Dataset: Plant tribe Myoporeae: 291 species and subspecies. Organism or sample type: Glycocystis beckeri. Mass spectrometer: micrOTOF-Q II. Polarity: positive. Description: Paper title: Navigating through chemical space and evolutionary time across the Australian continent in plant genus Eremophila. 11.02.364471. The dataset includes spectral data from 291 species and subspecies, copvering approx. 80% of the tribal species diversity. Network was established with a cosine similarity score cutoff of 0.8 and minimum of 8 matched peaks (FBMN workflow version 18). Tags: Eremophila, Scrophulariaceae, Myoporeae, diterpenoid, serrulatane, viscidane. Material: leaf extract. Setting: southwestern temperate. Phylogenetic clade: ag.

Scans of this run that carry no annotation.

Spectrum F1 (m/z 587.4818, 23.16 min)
mz = np.array([205.1923,219.2118,223.2025,237.2229,238.2220,255.2355,297.2435,298.2478,311.2572,312.2604,315.2574,329.2744,533.4547,534.4604])
intensity = np.array([67,68,138,146,90,72,999,200,920,167,214,171,609,181])

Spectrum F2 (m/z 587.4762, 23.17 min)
mz = np.array([135.1145,205.1987,223.2045,237.2203,297.2416,298.2465,311.2573,312.2583,315.2564,316.2490,329.2681,533.4555,534.4597,535.4609])
intensity = np.array([68,65,124,183,999,228,752,233,261,88,175,718,212,65])

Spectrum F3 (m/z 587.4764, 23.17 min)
mz = np.array([123.1140,205.1908,223.2108,237.2197,255.2281,297.2423,298.2441,311.2590,312.2576,315.2526,329.2702,330.2754,533.4627,534.4600])
intensity = np.array([81,73,111,149,67,999,210,805,211,250,171,75,589,221])

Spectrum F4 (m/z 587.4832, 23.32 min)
mz = np.array([103.0377,205.1996,219.2090,223.2055,237.2240,255.2283,297.2425,298.2473,311.2579,312.2623,315.2500,329.2710,533.4524,534.4573])
intensity = np.array([85,123,113,130,155,101,945,211,999,170,230,250,777,321])

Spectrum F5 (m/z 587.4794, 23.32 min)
mz = np.array([121.1013,223.2059,237.2187,241.2141,255.2378,297.2417,298.2475,311.2577,312.2602,315.2506,329.2675,533.4582,534.4580,535.4586])
intensity = np.array([82,112,153,83,125,999,163,869,170,194,298,840,257,97])

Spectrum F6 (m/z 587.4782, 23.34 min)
mz = np.array([205.1936,219.2090,223.2043,237.2207,255.2322,297.2428,298.2440,311.2578,312.2606,315.2525,316.2529,329.2683,533.4531,534.4630])
intensity = np.array([86,114,189,214,77,935,209,999,229,288,78,261,872,288])

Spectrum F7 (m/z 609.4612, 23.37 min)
mz = np.array([590.4782,607.4771])
intensity = np.array([636,999])

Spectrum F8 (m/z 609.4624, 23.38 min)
mz = np.array([235.1936,481.3999,548.2601,607.4477,609.4693])
intensity = np.array([44,42,41,104,999])

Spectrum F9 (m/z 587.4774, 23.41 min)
mz = np.array([103.0403,223.2067,237.2203,241.2180,255.2315,297.2417,298.2447,311.2570,312.2602,315.2517,316.2540,329.2662,533.4548,534.4558])
intensity = np.array([122,153,192,95,96,999,196,979,270,397,86,436,433,187])

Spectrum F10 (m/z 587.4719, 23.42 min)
mz = np.array([103.0398,223.2044,237.2233,241.2103,255.2291,297.2411,298.2467,311.2575,312.2660,315.2527,329.2701,330.2722,533.4556,534.4551])
intensity = np.array([108,236,240,97,156,999,175,950,183,367,355,105,370,183])

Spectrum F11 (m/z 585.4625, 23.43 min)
mz = np.array([103.0382,205.1947,219.2106,223.2047,237.2215,241.2160,255.2338,297.2408,298.2409,311.2555,315.2543,329.2670,533.4550,534.4504])
intensity = np.array([108,102,115,214,243,137,246,999,97,985,417,458,481,104])

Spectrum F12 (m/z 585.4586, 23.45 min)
mz = np.array([103.0388,217.1977,219.2083,223.2079,235.2063,237.2194,241.2159,255.2339,297.2399,311.2581,312.2545,315.2540,329.2693,533.4557])
intensity = np.array([111,139,177,220,371,487,149,470,999,666,139,342,406,502])

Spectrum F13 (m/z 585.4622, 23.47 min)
mz = np.array([97.0999,217.1974,219.2087,223.2068,235.2065,237.2228,253.2158,255.2305,256.2353,297.2408,311.2593,315.2508,329.2668,533.4551])
intensity = np.array([168,371,189,177,585,449,229,999,176,912,876,343,387,411])

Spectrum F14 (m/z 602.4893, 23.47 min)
mz = np.array([137.1322,217.1956,219.2112,235.2007,236.2090,237.2205,253.2138,255.2291,256.2398,283.2130,297.2420,311.2560,505.4303,547.4515])
intensity = np.array([98,228,159,428,130,289,326,999,153,109,131,284,127,133])

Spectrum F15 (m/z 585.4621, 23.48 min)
mz = np.array([139.1098,217.1948,219.2139,235.2068,236.2091,237.2206,253.2188,255.2311,256.2330,297.2426,311.2587,315.2460,329.2659,533.4505])
intensity = np.array([153,346,234,675,209,605,344,999,285,554,681,221,282,290])

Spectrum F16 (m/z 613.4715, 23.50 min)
mz = np.array([95.0831,109.1011,121.1010,135.1150,149.1314,159.1157,243.2035,259.2079,261.2206,333.2590,335.2521,337.2741,595.4607,613.4766])
intensity = np.array([77,85,84,158,95,91,77,89,116,85,238,117,174,999])

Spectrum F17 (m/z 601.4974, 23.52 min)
mz = np.array([157.1249,217.1969,235.2039,237.2170,253.2138,255.2396,311.2562,312.2583,329.2687,489.4318,505.4314,523.3024,547.4697,548.4799])
intensity = np.array([94,119,220,226,244,327,999,222,94,153,93,95,615,197])

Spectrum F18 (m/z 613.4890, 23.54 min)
mz = np.array([95.0844,109.0999,147.1098,163.1482,249.2448,261.2177,283.2505,333.2404,335.2629,337.2697,503.4045,595.4580,596.4698,613.4814])
intensity = np.array([67,74,75,62,62,55,56,77,196,79,68,187,62,999])

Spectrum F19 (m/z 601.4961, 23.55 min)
mz = np.array([111.1162,125.0972,218.1997,219.2033,235.2069,237.2206,253.2153,255.2364,311.2573,312.2619,489.4210,523.2956,547.4725,548.4716])
intensity = np.array([90,73,74,105,185,169,232,307,999,151,84,82,630,277])

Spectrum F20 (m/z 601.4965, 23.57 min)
mz = np.array([219.2142,235.2073,237.2162,253.2206,255.2340,297.2548,311.2585,312.2617,313.2722,329.2699,547.4664,548.4926,548.5890,549.4769])
intensity = np.array([93,160,152,133,122,58,999,237,97,152,470,259,71,91])

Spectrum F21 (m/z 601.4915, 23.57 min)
mz = np.array([235.2083,237.2208,253.2179,255.2331,311.2563,312.2562,313.2698,329.2672,329.3219,330.2690,547.4650,548.4900,549.4633,565.4607])
intensity = np.array([148,150,73,89,999,172,72,196,78,70,618,195,71,65])

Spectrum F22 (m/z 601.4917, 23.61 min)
mz = np.array([219.2114,237.2194,255.2294,311.2585,312.2579,313.2553,329.2694,547.4728,548.4772,549.4681])
intensity = np.array([46,129,57,999,229,42,192,428,174,75])

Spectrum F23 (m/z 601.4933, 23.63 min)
mz = np.array([121.0990,235.2137,237.2162,255.2318,311.2580,312.2619,313.2628,329.2728,547.4697,548.4672,549.4560])
intensity = np.array([45,44,159,99,999,207,51,161,491,185,113])

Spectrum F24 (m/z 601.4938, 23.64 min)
mz = np.array([219.2136,237.2167,255.2319,311.2583,312.2599,329.2668,330.2733,547.4726,548.4758,549.4761])
intensity = np.array([84,67,49,999,227,241,48,389,139,54])

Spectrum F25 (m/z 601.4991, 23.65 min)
mz = np.array([219.2070,237.2203,255.2340,311.2561,312.2596,313.2645,327.2540,329.2696,330.2699,547.4724,548.4706,549.4681])
intensity = np.array([60,152,94,999,261,49,44,232,52,518,194,63])

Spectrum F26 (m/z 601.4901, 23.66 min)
mz = np.array([219.2050,237.2207,238.2213,311.2573,312.2612,313.2920,329.2682,330.2669,547.4705,548.4732,549.4760])
intensity = np.array([63,185,44,999,229,53,211,52,433,242,65])

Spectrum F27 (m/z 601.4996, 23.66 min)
mz = np.array([237.2270,255.2330,311.2558,312.2609,313.2646,327.2598,329.2697,547.4642,548.4766,549.4610])
intensity = np.array([126,62,999,175,44,41,171,462,184,42])

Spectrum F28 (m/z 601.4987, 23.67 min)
mz = np.array([219.2079,237.2198,255.2319,311.2563,312.2621,313.2642,327.2585,329.2638,341.2813,547.4698,548.4734,548.5668,549.4722])
intensity = np.array([42,152,57,999,242,53,44,234,43,315,178,70,40])

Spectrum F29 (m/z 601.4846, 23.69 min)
mz = np.array([219.2139,237.2208,255.2340,311.2583,312.2531,313.2662,329.2677,547.4707,548.4719])
intensity = np.array([44,165,65,999,345,42,239,447,159])

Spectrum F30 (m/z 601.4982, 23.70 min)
mz = np.array([219.2069,237.2198,255.2291,311.2584,312.2620,313.2726,329.2667,330.2713,547.4722,548.4717])
intensity = np.array([68,156,76,999,175,44,300,48,434,228])

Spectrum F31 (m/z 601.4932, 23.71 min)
mz = np.array([219.2099,237.2228,311.2560,312.2618,329.2678,330.2687,547.4715,548.4733])
intensity = np.array([78,95,999,281,214,43,420,175])

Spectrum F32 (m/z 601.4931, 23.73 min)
mz = np.array([237.2203,311.2576,312.2604,329.2671,330.2723,547.4690,548.4728])
intensity = np.array([125,999,173,174,42,513,209])

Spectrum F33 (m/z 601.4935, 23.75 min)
mz = np.array([219.2113,237.2209,255.2310,311.2568,312.2589,329.2678,547.4701,548.4735])
intensity = np.array([44,124,42,999,197,190,529,190])

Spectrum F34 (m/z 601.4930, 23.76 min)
mz = np.array([219.2094,237.2219,311.2570,312.2603,329.2673,547.4717,548.4742])
intensity = np.array([44,103,999,186,175,550,194])

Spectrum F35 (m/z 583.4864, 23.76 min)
mz = np.array([137.1328,151.1449,186.1349,219.2168,237.2189,237.2626,238.2176,311.2579,312.2575,313.3066,329.2654,330.2645,547.4673,548.4981])
intensity = np.array([64,66,58,84,155,111,74,999,222,60,509,65,211,163])

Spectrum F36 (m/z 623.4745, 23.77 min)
mz = np.array([621.5518])
intensity = np.array([999])

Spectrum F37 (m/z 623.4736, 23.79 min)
mz = np.array([69.0503,621.4810])
intensity = np.array([475,999])

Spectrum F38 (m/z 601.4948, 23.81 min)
mz = np.array([219.2102,237.2202,255.2338,311.2570,312.2603,329.2684,330.2722,547.4717,548.4721])
intensity = np.array([42,116,48,999,209,227,52,379,149])

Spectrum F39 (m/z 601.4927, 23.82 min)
mz = np.array([219.2083,237.2217,311.2569,312.2597,329.2686,547.4700,548.4725])
intensity = np.array([41,121,999,206,235,287,123])

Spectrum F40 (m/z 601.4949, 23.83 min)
mz = np.array([237.2211,255.2330,311.2571,312.2599,329.2671,330.2712,547.4705,548.4761])
intensity = np.array([123,56,999,180,248,46,275,94])

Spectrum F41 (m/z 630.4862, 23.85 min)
mz = np.array([225.2148,255.2383,283.2253,297.2390,298.2442,299.2197,300.2345,301.2357,311.2545,312.2626,365.2508,519.4517,535.4314,536.4375])
intensity = np.array([70,60,70,82,60,999,168,95,537,102,59,67,689,150])

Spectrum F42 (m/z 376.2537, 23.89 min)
mz = np.array([209.1261,292.2033,293.1935,302.1829])
intensity = np.array([428,841,999,976])

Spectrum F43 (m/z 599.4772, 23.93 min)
mz = np.array([219.2111,237.2238,255.2330,311.2585,312.2633,327.2527,329.2681,330.2662,547.4669,548.4700,563.4699,564.4567])
intensity = np.array([70,185,72,999,109,113,350,65,350,86,75,43])

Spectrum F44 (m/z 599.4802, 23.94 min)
mz = np.array([121.1005,219.2098,237.2228,255.2317,311.2574,312.2643,327.2536,329.2678,547.4697,548.4728,563.4673])
intensity = np.array([49,56,156,61,999,119,135,310,293,72,58])

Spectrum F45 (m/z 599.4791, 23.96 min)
mz = np.array([219.2108,237.2207,255.2343,311.2574,312.2617,327.2524,329.2685,547.4698,548.4779,563.4619,564.4631])
intensity = np.array([69,142,80,999,127,136,225,347,89,91,41])

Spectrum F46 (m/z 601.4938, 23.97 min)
mz = np.array([219.2106,237.2223,255.2329,311.2575,312.2605,329.2674,330.2680,547.4711,548.4733])
intensity = np.array([64,147,72,999,227,256,60,373,126])

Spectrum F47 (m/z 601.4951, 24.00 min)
mz = np.array([219.2100,237.2200,255.2321,311.2574,312.2615,329.2672,330.2690,547.4705,548.4730])
intensity = np.array([64,135,51,999,182,268,43,349,131])

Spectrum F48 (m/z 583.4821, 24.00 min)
mz = np.array([81.0695,83.0813,103.0370,202.1607,219.2171,235.2155,237.2200,311.2574,312.2616,327.2479,329.2688,330.2610,547.4844,548.4703])
intensity = np.array([64,69,141,72,85,67,220,999,196,59,612,110,301,255])

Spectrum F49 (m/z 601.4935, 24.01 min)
mz = np.array([219.2098,237.2201,255.2312,311.2572,312.2605,329.2686,330.2714,547.4703,548.4732])
intensity = np.array([62,145,63,999,199,308,63,369,118])

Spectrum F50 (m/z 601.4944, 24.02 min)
mz = np.array([103.0393,219.2108,237.2215,255.2329,311.2575,312.2606,329.2679,330.2728,547.4697,548.4747])
intensity = np.array([42,69,154,68,999,170,346,76,291,110])

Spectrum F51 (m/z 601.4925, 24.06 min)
mz = np.array([103.0385,219.2119,237.2210,255.2328,311.2574,312.2616,329.2682,330.2711,547.4703,548.4705])
intensity = np.array([72,77,173,90,999,201,451,91,157,63])

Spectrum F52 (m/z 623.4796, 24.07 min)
mz = np.array([621.4590,623.4854])
intensity = np.array([52,999])

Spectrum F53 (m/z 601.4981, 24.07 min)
mz = np.array([103.0403,219.2112,237.2208,255.2321,311.2578,312.2613,329.2677,330.2709,547.4678,548.4755])
intensity = np.array([53,65,171,86,999,213,456,89,162,59])

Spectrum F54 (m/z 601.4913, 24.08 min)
mz = np.array([103.0399,219.2093,237.2210,255.2326,311.2579,312.2605,329.2678,330.2721,547.4718,548.4780])
intensity = np.array([62,80,162,81,999,189,466,108,126,59])

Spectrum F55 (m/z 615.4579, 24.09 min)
mz = np.array([209.1898,227.1985,237.2220,283.2270,284.2316,297.2424,301.2410,311.2564,312.2666,327.2490,329.2627,371.2813,519.4304,520.4353])
intensity = np.array([194,120,118,999,154,264,269,851,209,118,173,171,619,185])

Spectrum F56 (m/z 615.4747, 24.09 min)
mz = np.array([191.1852,209.1888,237.2193,255.2190,283.2259,284.2390,297.2407,301.2406,311.2551,312.2675,329.2710,371.2907,519.4424,520.4399])
intensity = np.array([111,115,140,95,999,226,180,211,891,194,152,230,619,253])

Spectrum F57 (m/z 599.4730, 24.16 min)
mz = np.array([103.0389,217.1953,219.2088,235.2117,237.2219,255.2354,311.2573,312.2595,327.2527,329.2693,547.4683,548.4675,563.4624,564.4707])
intensity = np.array([84,51,90,55,214,94,999,146,174,409,156,59,100,49])

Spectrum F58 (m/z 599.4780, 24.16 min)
mz = np.array([103.0375,109.1031,219.2096,235.2044,237.2234,253.2191,255.2298,311.2560,312.2562,327.2533,329.2701,547.4854,563.4637,564.4601])
intensity = np.array([57,47,45,69,137,45,60,999,129,207,383,109,177,89])

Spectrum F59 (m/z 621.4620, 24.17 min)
mz = np.array([154.1098,335.2643])
intensity = np.array([999,876])

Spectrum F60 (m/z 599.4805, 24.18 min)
mz = np.array([217.1922,219.2151,235.2025,237.2228,253.2142,255.2289,311.2555,312.2612,327.2554,328.2530,329.2679,547.4698,563.4631,564.4526])
intensity = np.array([66,63,143,188,82,74,999,204,319,72,340,152,270,103])

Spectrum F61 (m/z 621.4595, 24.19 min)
mz = np.array([229.2218,523.5378,621.4656])
intensity = np.array([42,45,999])

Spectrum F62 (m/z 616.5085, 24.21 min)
mz = np.array([95.0821,109.1007,235.2045,236.2101,253.2140,311.2567,312.2544,312.2934,327.2505,328.2571,329.2631,561.4702,563.4629,564.4793])
intensity = np.array([144,113,178,132,252,830,225,122,999,125,174,203,702,300])

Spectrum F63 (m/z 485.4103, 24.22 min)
mz = np.array([71.0867,83.0851,85.0968,95.0815,97.1003,129.0960,139.1134,139.1476,153.1231,157.1613,219.2141,220.2129,237.2256,255.2341])
intensity = np.array([117,999,93,102,203,141,119,127,93,96,249,123,254,193])

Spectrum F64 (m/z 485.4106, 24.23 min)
mz = np.array([69.0708,81.0713,83.0844,84.0888,97.1015,135.1158,139.1465,153.1308,157.1611,199.1668,219.2109,237.2232,238.2209,255.2322])
intensity = np.array([97,47,999,52,134,101,127,70,43,61,185,244,82,136])

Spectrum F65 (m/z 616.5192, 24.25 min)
mz = np.array([137.1312,207.2129,217.1939,235.2084,253.2100,311.2555,312.2650,325.2691,327.2547,328.2542,329.2667,561.4834,563.4602,564.4719])
intensity = np.array([82,118,102,212,144,900,177,279,999,152,153,199,521,243])

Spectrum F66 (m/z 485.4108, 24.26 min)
mz = np.array([69.0704,81.0721,83.0853,84.0882,97.1001,121.0988,135.1168,137.1349,139.1457,219.2117,220.2179,237.2210,238.2246,255.2363])
intensity = np.array([105,87,999,68,284,115,79,69,94,330,62,323,73,126])

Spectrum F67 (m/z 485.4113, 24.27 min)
mz = np.array([69.0695,81.0721,83.0855,84.0900,97.1004,123.1141,135.1180,139.1481,157.1539,219.2121,237.2214,238.2266,255.2292,256.2375])
intensity = np.array([112,82,999,73,232,66,85,110,62,253,294,115,119,70])

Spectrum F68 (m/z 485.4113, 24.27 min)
mz = np.array([69.0678,81.0701,83.0848,84.0875,97.1021,121.1030,135.1171,139.1463,149.1340,219.2092,220.2140,237.2215,238.2263,255.2328])
intensity = np.array([121,59,999,43,144,71,73,118,78,192,46,333,43,106])

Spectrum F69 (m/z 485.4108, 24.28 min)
mz = np.array([69.0691,81.0689,83.0854,97.1007,121.1012,135.1163,139.1467,149.1324,157.1595,219.2124,220.2074,237.2227,238.2238,255.2321])
intensity = np.array([169,100,999,129,79,120,154,64,92,175,63,289,70,154])

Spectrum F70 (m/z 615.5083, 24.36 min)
mz = np.array([135.1153,237.2261,255.2268,311.2560,312.2621,325.2728,326.2812,327.2533,329.2638,343.2828,561.4897,562.4859,563.5058,579.4893])
intensity = np.array([95,100,82,572,112,863,188,100,251,153,999,361,81,103])

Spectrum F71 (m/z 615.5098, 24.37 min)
mz = np.array([237.2182,251.2343,255.2323,311.2549,312.2548,325.2740,326.2773,327.2562,339.2947,343.2865,561.4830,561.6688,562.4846,579.4816])
intensity = np.array([189,188,80,710,142,990,200,132,122,244,999,110,434,78])

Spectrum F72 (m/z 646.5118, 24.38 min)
mz = np.array([117.0518,223.2272,297.2436,298.2462,311.2550,312.2560,315.2503,329.2710,339.2466,339.3040,353.2641,353.3131,533.4518,534.4568])
intensity = np.array([98,98,804,215,497,110,108,129,175,94,160,107,999,507])

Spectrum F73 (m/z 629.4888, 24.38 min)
mz = np.array([117.0541,223.2054,237.2161,297.2423,298.2432,299.2475,311.2532,312.2512,315.2575,339.2524,353.2718,533.4557,534.4595,535.4512])
intensity = np.array([230,132,243,819,194,114,999,119,223,446,245,877,443,155])

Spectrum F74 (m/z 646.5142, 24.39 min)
mz = np.array([117.0565,255.2354,297.2412,298.2489,311.2579,312.2625,315.2474,339.2493,353.2689,533.4545,534.4579,535.4582,593.4987,594.5170])
intensity = np.array([97,74,774,203,720,153,227,103,156,999,266,87,167,86])

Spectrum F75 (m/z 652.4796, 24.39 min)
mz = np.array([650.4438])
intensity = np.array([999])

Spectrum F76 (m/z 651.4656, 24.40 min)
mz = np.array([173.1288,379.2708,591.4323,649.4928,649.5596])
intensity = np.array([678,574,643,999,609])

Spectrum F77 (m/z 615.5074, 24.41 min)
mz = np.array([251.2308,297.2459,311.2563,312.2634,325.2733,326.2724,329.2690,339.2908,340.2891,343.2867,344.2919,561.4910,562.4828,563.4728])
intensity = np.array([85,98,799,312,951,273,189,115,82,225,90,999,360,164])

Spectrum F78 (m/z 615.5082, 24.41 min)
mz = np.array([237.2194,251.2355,297.2393,311.2562,312.2645,325.2723,326.2780,329.2656,339.2846,343.2848,344.2961,561.4822,562.4791,563.5063])
intensity = np.array([174,101,141,999,190,879,286,211,95,165,88,935,357,92])

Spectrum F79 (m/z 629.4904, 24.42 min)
mz = np.array([223.2175,225.1847,237.2205,297.2419,297.3364,298.2412,311.2598,312.2626,315.2518,329.2899,371.2658,533.4536,534.4571,535.4601])
intensity = np.array([79,94,126,999,75,234,827,188,223,89,98,882,346,140])

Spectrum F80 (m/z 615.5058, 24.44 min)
mz = np.array([237.2228,251.2399,297.2502,311.2544,312.2596,325.2732,326.2833,327.2466,329.2604,339.2841,343.2861,561.4817,562.4882,562.5466])
intensity = np.array([195,142,116,900,141,999,244,102,294,226,224,721,261,123])

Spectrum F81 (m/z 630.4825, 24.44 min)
mz = np.array([223.2033,225.1817,297.2408,298.2436,299.2292,311.2590,312.2610,313.2628,315.2551,371.2697,533.4530,534.4564,535.4554,536.4429])
intensity = np.array([88,199,999,335,128,869,225,90,241,102,669,366,236,106])

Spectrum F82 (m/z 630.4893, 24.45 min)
mz = np.array([223.2051,225.1842,237.2170,297.2394,298.2446,299.2224,311.2594,312.2622,315.2485,329.2663,371.2838,533.4517,534.4521,535.4380])
intensity = np.array([85,225,118,977,141,142,999,138,84,131,127,611,322,290])

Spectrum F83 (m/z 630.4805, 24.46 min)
mz = np.array([223.1983,225.1854,297.2435,298.2453,299.2184,311.2573,312.2595,315.2561,329.2706,357.2681,371.2793,533.4511,534.4614,535.4426])
intensity = np.array([106,256,943,159,204,999,256,185,111,142,116,687,298,261])

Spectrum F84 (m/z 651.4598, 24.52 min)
mz = np.array([99.0846,349.2171,536.4756,649.4601])
intensity = np.array([119,116,128,999])

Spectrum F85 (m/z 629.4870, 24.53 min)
mz = np.array([223.2065,225.1782,237.2157,297.2413,298.2434,311.2582,312.2619,315.2518,329.2657,357.2607,371.2740,533.4551,534.4598,535.4594])
intensity = np.array([81,86,113,843,159,999,298,109,152,81,103,839,338,112])

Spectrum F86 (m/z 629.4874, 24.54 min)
mz = np.array([223.2052,237.2195,255.2296,297.2414,298.2447,311.2569,312.2578,315.2508,329.2639,357.2661,371.2802,533.4535,534.4581,535.4501])
intensity = np.array([116,100,84,807,177,999,195,183,157,94,65,896,344,93])

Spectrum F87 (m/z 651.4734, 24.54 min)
mz = np.array([243.1967,591.4546,649.4636,651.4791])
intensity = np.array([18,20,167,999])

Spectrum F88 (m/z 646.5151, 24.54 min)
mz = np.array([235.2058,236.2047,237.2220,255.2287,256.2331,297.2423,298.2435,311.2573,312.2559,315.2551,329.2817,357.2559,533.4500,534.4537])
intensity = np.array([193,88,184,214,104,953,188,907,251,223,141,115,999,435])

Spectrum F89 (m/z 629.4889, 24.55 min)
mz = np.array([135.1132,223.2050,237.2213,297.2416,298.2434,311.2568,312.2623,315.2526,329.2672,357.2586,371.2760,533.4549,534.4611,535.4681])
intensity = np.array([54,119,97,970,195,999,223,153,157,102,96,976,370,67])

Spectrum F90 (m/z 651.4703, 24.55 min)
mz = np.array([338.2323,342.3236,591.4565,649.4669,651.4799])
intensity = np.array([15,12,36,115,999])

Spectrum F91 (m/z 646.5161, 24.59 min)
mz = np.array([237.2204,241.2178,255.2263,297.2419,298.2497,311.2565,312.2586,315.2511,329.2660,357.2635,371.2845,533.4529,534.4622,535.4635])
intensity = np.array([111,99,126,958,277,898,200,229,228,89,198,999,364,78])
